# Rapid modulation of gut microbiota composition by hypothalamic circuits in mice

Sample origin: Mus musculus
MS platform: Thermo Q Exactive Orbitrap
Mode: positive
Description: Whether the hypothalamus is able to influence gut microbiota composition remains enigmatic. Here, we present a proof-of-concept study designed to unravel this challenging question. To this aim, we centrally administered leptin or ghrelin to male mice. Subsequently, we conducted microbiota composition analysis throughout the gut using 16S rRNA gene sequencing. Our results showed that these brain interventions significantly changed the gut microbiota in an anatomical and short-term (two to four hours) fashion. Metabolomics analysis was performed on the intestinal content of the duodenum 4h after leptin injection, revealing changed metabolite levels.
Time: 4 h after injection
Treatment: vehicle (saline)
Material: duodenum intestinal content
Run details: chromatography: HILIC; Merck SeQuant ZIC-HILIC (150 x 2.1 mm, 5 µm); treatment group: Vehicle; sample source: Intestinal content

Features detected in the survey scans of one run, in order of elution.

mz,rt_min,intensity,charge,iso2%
139.1059,13.61,2.2e5,-,-
161.1072,13.61,1.6e5,-,-
132.0768,13.67,1.8e6,-,-
74.0964,13.67,1.7e6,-,-
387.2709,13.67,6.0e5,-,-
114.0623,13.67,4.9e5,-,-
608.0885,13.67,2.0e5,-,-
625.1152,13.67,1.6e5,-,-
81.0420,13.67,9.8e4,-,-
297.1166,13.72,3.2e5,-,-
359.2648,13.72,2.8e5,-,-
182.0924,13.72,1.9e5,-,-
138.0581,13.72,1.5e5,-,-
83.0815,13.72,1.0e5,-,-
148.0426,13.72,7.2e4,-,-
459.2189,13.72,4.6e4,-,-
261.1190,13.77,4.3e5,-,-
114.0716,13.77,1.9e5,-,-
500.2459,13.77,1.2e5,-,-
204.0867,13.77,1.2e5,-,-
372.2237,13.77,9.5e4,-,-
411.2347,13.77,7.9e4,-,-
517.3342,13.77,7.4e4,-,-
684.2554,13.83,6.6e5,1,-
689.2104,13.83,2.2e5,-,-
437.2506,13.83,2.1e5,-,-
329.1927,13.83,1.9e5,-,-
456.3178,13.83,1.6e5,-,-
233.1064,13.83,1.5e5,-,-
190.1436,13.83,1.0e5,-,-
430.3022,13.83,9.8e4,-,-
366.2130,13.83,9.4e4,-,-
324.0587,13.83,6.2e4,-,-
370.2945,13.83,3.7e4,-,-
560.3190,13.88,2.4e5,1,-
351.7000,13.88,1.3e5,2,-
419.2401,13.88,1.2e5,-,-
374.1821,13.88,1.1e5,-,-
416.2862,13.88,8.5e4,-,-
133.0800,13.88,6.7e4,-,-
